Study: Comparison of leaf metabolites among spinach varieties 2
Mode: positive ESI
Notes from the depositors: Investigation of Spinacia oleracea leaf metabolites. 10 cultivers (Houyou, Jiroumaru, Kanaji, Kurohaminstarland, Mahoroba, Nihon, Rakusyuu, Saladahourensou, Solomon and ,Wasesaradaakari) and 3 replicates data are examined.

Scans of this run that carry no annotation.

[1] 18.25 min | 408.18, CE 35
strong (>30%): 279.09 262.18
medium (5-30%): 162.09 333.25 261.40
weak (<5%): 390.21

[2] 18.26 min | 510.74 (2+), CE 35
strong (>30%): 438.42 452.39 461.45
medium (5-30%): 487.94 501.91 424.58 430.03
weak (<5%): 447.46 496.93

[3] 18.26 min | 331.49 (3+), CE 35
strong (>30%): 461.20 315.99 447.36 461.86 475.42
medium (5-30%): 322.33 316.62 396.92 424.38 438.43

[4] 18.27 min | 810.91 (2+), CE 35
strong (>30%): 736.62 680.05
medium (5-30%): 788.14 1164.53 666.10 1165.60 1221.56 1065.49 723.01 793.26

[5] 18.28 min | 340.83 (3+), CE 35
strong (>30%): 461.40
medium (5-30%): 325.61 452.42 475.44 331.69
weak (<5%): 447.26 438.32 315.80 396.92

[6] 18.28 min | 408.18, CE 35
strong (>30%): 279.06 262.22
medium (5-30%): 261.40 162.14 333.22
weak (<5%): 390.16 260.25 259.15

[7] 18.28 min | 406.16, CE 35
strong (>30%): 259.17
weak (<5%): 388.23 285.01

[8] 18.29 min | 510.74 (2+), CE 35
strong (>30%): 452.36 438.37 461.37
medium (5-30%): 487.94 501.95 424.40 430.08
weak (<5%): 497.08 447.27

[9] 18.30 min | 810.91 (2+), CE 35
strong (>30%): 736.37 737.01 679.86 680.54 788.16
medium (5-30%): 1164.55 666.08 722.63 1165.59 1065.47

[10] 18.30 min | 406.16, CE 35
strong (>30%): 259.21
weak (<5%): 388.17 284.94

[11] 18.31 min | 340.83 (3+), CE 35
strong (>30%): 461.41
medium (5-30%): 325.60 475.41 452.21 438.35 331.69
weak (<5%): 447.45 403.00 452.82

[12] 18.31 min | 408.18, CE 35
strong (>30%): 279.13 262.07 261.13
medium (5-30%): 333.32 162.13 259.19 260.20
weak (<5%): 390.21

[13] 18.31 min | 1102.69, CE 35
strong (>30%): 665.25 666.39 1084.60 647.36
medium (5-30%): 485.35 648.39 486.30 1083.64 1044.41 892.40

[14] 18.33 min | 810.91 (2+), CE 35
strong (>30%): 736.59
medium (5-30%): 679.81 680.50 1164.51 788.56 723.05 665.80 722.38 1165.62 793.18

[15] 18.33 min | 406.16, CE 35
strong (>30%): 259.14
weak (<5%): 388.19

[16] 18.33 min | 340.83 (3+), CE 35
strong (>30%): 461.45
medium (5-30%): 325.68 452.43 438.39 331.78 475.22
weak (<5%): 447.51 475.90 402.80 396.70

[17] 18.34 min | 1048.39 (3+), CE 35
strong (>30%): 1027.43 1021.82 1033.95 1023.73 1018.00
medium (5-30%): 1015.58 1014.54 1024.41 1435.82 1436.52

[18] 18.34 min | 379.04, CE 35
strong (>30%): 311.01 309.97

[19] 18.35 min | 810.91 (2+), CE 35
strong (>30%): 736.99 736.29 680.05 788.15
medium (5-30%): 1164.48 722.61 1165.56 793.30 665.84 1221.67

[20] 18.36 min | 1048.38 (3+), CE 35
strong (>30%): 1027.55 1033.62 1023.42 1017.90 1014.35 1021.93
medium (5-30%): 1021.21 994.16 1026.93 1435.90

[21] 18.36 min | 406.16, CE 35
strong (>30%): 259.15
weak (<5%): 388.20 285.15

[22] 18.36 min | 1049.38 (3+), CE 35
strong (>30%): 1027.50 1018.34 1021.82 1028.14 1023.87 1033.73 1014.76
medium (5-30%): 1012.45 1024.80 994.29

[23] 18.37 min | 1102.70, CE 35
strong (>30%): 666.32 665.25 1084.63 485.36
medium (5-30%): 648.27 1044.50 647.27 892.36 1083.73 486.31

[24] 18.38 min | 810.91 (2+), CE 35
strong (>30%): 736.60 680.06
medium (5-30%): 1164.55 788.12 737.53 722.49 665.81 1165.58 1065.47 1221.64

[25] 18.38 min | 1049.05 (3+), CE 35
strong (>30%): 1027.45 1017.89 1023.81
medium (5-30%): 1033.92 1033.22 994.52 1028.12 1021.30 1022.04 1013.96

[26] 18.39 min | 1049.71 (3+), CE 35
strong (>30%): 1027.57 1028.24 1033.92 994.77 1018.17 1021.76 1024.50 1023.88 1014.80
medium (5-30%): 1491.53

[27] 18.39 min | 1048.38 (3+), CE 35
strong (>30%): 1027.22 1017.69 1033.35 1023.69 1021.54
medium (5-30%): 1020.85 994.24 1014.12 1435.83 1490.74

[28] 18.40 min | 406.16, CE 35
strong (>30%): 259.11
weak (<5%): 388.13

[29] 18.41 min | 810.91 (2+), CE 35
strong (>30%): 736.38 680.11 737.04 788.02
medium (5-30%): 1164.57 722.64 666.06 793.16 1165.60 1221.57

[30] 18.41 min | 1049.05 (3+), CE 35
strong (>30%): 1027.91 1027.23 1018.10 1021.49 1023.56 1034.09 994.28 1033.29 1014.75
medium (5-30%): 1436.61

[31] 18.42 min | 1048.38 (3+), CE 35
strong (>30%): 1027.20 1017.73 1033.26 1023.59 1021.48
medium (5-30%): 1014.24 991.76 1015.51 994.23 1000.55

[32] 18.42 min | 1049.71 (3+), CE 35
strong (>30%): 1028.03 1018.44 1024.48 1021.98
medium (5-30%): 1027.24 1033.83 1014.98 1002.86 1460.31 1491.69

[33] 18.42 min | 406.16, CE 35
strong (>30%): 259.10
weak (<5%): 388.28

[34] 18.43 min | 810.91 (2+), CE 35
strong (>30%): 736.57 680.06
medium (5-30%): 788.15 1164.60 666.05 722.53 737.52 1065.42 1165.57 1221.67

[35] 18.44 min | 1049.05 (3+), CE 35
strong (>30%): 1027.53 1018.00 1023.61 994.40 1033.50 1021.48
medium (5-30%): 1014.55 1002.86 1034.24 1024.26

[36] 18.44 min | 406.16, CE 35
strong (>30%): 259.11
weak (<5%): 388.33 285.05

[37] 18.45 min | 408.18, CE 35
strong (>30%): 279.08
medium (5-30%): 262.16 162.13 261.33 333.28
weak (<5%): 390.11 159.00

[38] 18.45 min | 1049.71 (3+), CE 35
strong (>30%): 1027.78 1024.40 1028.47 1022.15 994.58 1034.21 1014.95 1018.52
medium (5-30%): 1001.21 995.40

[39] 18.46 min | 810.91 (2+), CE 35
strong (>30%): 736.30 680.12 737.01 788.35
medium (5-30%): 1164.58 666.02 722.60 1165.58 1065.48 1221.57

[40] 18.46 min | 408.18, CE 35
strong (>30%): 279.12
medium (5-30%): 262.04 162.08 261.27 333.22
weak (<5%): 390.24

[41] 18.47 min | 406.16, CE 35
strong (>30%): 259.11
weak (<5%): 388.15

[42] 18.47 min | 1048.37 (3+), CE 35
strong (>30%): 1027.88 1027.26 1018.11 1022.11 1033.71 1023.71
medium (5-30%): 1024.45 995.15 994.40 1436.49

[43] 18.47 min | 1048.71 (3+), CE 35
strong (>30%): 1027.41 994.50 1023.89 1033.77 1018.30
medium (5-30%): 1021.32 1012.14 1015.18 1008.80 1436.05

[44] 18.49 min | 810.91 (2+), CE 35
strong (>30%): 736.60
medium (5-30%): 679.83 680.46 788.11 1164.50 666.15 722.67 737.41 1165.51 793.71

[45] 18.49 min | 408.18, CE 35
strong (>30%): 279.14
medium (5-30%): 262.17 162.06 333.16
weak (<5%): 261.26 159.12

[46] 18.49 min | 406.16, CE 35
strong (>30%): 259.13
medium (5-30%): 388.16

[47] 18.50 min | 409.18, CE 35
strong (>30%): 280.08 279.07 263.07
medium (5-30%): 262.07 162.05 334.28 163.12
weak (<5%): 261.40 391.16

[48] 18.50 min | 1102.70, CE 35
strong (>30%): 666.34 665.30 1084.59
medium (5-30%): 647.32 648.26 485.28 486.41 1044.46 608.43 892.43

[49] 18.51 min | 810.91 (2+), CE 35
strong (>30%): 736.27 737.03 679.87 680.51 1164.54 788.13
medium (5-30%): 666.08 722.60 1165.55 793.23

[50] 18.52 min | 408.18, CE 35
strong (>30%): 279.11
medium (5-30%): 262.10 162.07 261.33 333.24
weak (<5%): 390.15

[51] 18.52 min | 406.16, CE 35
strong (>30%): 259.17
medium (5-30%): 388.19
weak (<5%): 277.10

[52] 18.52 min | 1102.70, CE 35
strong (>30%): 665.26 666.25 1084.66
medium (5-30%): 647.35 485.35 1044.47 486.34 648.31 1083.66 607.32

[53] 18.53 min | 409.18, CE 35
strong (>30%): 280.18 279.08
medium (5-30%): 263.09 262.20 162.05 163.01 261.35 334.22
weak (<5%): 391.18 333.29

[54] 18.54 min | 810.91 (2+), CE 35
strong (>30%): 736.36 680.07 737.02
medium (5-30%): 1164.58 722.67 787.85 1165.58 788.55 1065.57 801.73

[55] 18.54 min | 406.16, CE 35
strong (>30%): 259.15
medium (5-30%): 388.20
weak (<5%): 277.05 285.00

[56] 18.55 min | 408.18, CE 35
strong (>30%): 279.18
medium (5-30%): 262.15 261.23 162.12 333.28
weak (<5%): 260.19 390.22 259.23 159.15

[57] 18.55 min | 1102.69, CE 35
strong (>30%): 666.27 665.28 1084.67 1044.39 647.29
medium (5-30%): 648.39 485.33 486.31 1083.78 892.57

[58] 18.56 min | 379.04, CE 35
strong (>30%): 311.02 310.06

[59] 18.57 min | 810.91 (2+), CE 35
strong (>30%): 736.40 737.04 680.10 788.10
medium (5-30%): 1164.56 722.65 666.09 1065.55 1165.61 793.29

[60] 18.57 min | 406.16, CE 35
strong (>30%): 259.17
medium (5-30%): 388.12
weak (<5%): 277.12 284.98

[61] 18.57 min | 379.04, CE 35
strong (>30%): 311.02
medium (5-30%): 310.01

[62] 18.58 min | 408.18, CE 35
strong (>30%): 279.10 261.19
medium (5-30%): 262.18 162.07 260.25 259.15 390.28 333.34

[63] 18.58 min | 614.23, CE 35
strong (>30%): 567.18 596.12 399.34 548.10 597.49 539.89 452.22 598.41 438.37 393.29

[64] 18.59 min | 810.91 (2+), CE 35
strong (>30%): 736.61 680.07
medium (5-30%): 1164.61 787.92 737.47 788.61 722.37 665.82 1065.52 1165.59

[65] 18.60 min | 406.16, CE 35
strong (>30%): 259.09
medium (5-30%): 388.18 277.16
weak (<5%): 313.16 285.07

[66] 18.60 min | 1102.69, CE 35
strong (>30%): 665.35 666.38 1084.67 647.29
medium (5-30%): 486.37 1044.45 648.32 485.33 1083.80 892.49

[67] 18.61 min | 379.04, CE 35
strong (>30%): 311.05 310.12

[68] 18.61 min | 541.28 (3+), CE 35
strong (>30%): 736.80
medium (5-30%): 491.60 737.46 525.86 509.98
weak (<5%): 498.46 497.69 680.34 482.31 524.86

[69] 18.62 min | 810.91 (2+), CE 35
strong (>30%): 736.30 737.02 679.86 680.49
medium (5-30%): 788.06 1164.50 722.73 666.06 1165.56 1221.58

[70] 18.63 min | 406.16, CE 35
strong (>30%): 259.11
medium (5-30%): 388.19 277.03
weak (<5%): 313.04

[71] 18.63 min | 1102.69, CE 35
strong (>30%): 666.36 665.26 1084.61 485.43 647.31 1044.37
medium (5-30%): 648.43 486.32 608.28 892.57

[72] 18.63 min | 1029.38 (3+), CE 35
strong (>30%): 1008.43 975.37 1002.48 1462.66
medium (5-30%): 1014.55 999.05 996.58 1012.29 969.24 1407.68

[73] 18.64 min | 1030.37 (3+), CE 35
strong (>30%): 1008.52 1014.68 1009.25 1002.55 975.68
medium (5-30%): 1462.73 996.83 1003.39 1015.51 999.67

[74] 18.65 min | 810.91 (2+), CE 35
strong (>30%): 736.56 680.52 679.87
medium (5-30%): 1164.56 722.73 788.56 665.90 737.43 1165.54 1221.67

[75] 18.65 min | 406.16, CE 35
strong (>30%): 259.20
medium (5-30%): 388.22 277.13
weak (<5%): 285.10 313.14

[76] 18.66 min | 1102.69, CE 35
strong (>30%): 666.32 665.28 1084.64 1044.30
medium (5-30%): 648.31 485.30 647.25 486.33 607.37 1083.98

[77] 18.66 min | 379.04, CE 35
strong (>30%): 311.01 310.00

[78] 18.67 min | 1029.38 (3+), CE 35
strong (>30%): 1008.37 1014.48 1003.08 975.72 1009.10
medium (5-30%): 951.83 1462.31 1002.32 981.61 963.36

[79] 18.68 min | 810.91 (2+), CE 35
strong (>30%): 736.56 680.03
medium (5-30%): 1164.56 788.03 737.52 793.30 1165.63 665.83 1065.50 680.94

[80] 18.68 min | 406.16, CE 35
strong (>30%): 259.13
medium (5-30%): 388.16 277.13
weak (<5%): 313.11

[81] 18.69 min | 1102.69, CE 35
strong (>30%): 666.30 665.24 1084.72 648.37
medium (5-30%): 1044.46 647.27 486.36 892.38 485.31 1084.06

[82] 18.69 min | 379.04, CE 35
strong (>30%): 310.98
medium (5-30%): 310.01

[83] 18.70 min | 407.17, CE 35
strong (>30%): 260.15 259.17
medium (5-30%): 389.12 277.98
weak (<5%): 277.07 314.09 286.09

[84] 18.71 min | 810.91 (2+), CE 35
strong (>30%): 736.53 680.09
medium (5-30%): 788.16 1164.51 665.99 737.48 1165.55 1065.46 793.64 1221.60

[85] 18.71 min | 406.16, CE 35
strong (>30%): 259.17
medium (5-30%): 388.14 277.12
weak (<5%): 313.08 285.11

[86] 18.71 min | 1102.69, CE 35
strong (>30%): 666.40 665.29 1084.64 647.34
medium (5-30%): 648.32 486.35 1044.42 485.35 1083.90 892.41

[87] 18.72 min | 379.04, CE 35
strong (>30%): 311.05 310.10

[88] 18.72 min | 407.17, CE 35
strong (>30%): 260.14 259.14
medium (5-30%): 389.18 278.07
weak (<5%): 285.94 277.09

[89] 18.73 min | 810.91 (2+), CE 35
strong (>30%): 736.58
medium (5-30%): 680.46 679.84 1164.55 1165.59 788.73 1221.51 787.85 723.23 793.53

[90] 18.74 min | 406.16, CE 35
strong (>30%): 259.14
medium (5-30%): 388.21 277.15
weak (<5%): 313.11

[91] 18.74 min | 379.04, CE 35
strong (>30%): 311.03 310.06

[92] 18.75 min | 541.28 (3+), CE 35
strong (>30%): 736.78
medium (5-30%): 737.43 491.60 509.95 525.75 498.04
weak (<5%): 679.96 529.39

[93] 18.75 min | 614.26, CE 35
strong (>30%): 407.29 310.30 464.25 557.25 563.19 357.26 508.88 596.47 567.26
medium (5-30%): 590.88

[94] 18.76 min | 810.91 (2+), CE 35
strong (>30%): 736.59 680.09
medium (5-30%): 788.13 1164.56 666.04 722.58 737.46 1065.44 793.17 1165.62

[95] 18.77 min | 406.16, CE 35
strong (>30%): 259.09
medium (5-30%): 388.19 277.01
weak (<5%): 313.03

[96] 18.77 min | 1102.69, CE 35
strong (>30%): 665.29 666.27 1084.69 647.28
medium (5-30%): 485.31 1044.44 648.44 486.27 1083.62 607.26

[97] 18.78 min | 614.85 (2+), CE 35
strong (>30%): 765.42 822.51 407.30 464.34 310.29 666.41 919.56 557.37 563.32 357.35

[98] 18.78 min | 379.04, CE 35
strong (>30%): 311.01 310.02

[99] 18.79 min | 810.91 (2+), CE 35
strong (>30%): 736.33 737.04 679.87 680.51 788.05
medium (5-30%): 1164.57 666.13 1165.59 723.15 1065.47

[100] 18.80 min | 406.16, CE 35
strong (>30%): 259.14
medium (5-30%): 388.15 277.04
weak (<5%): 313.13
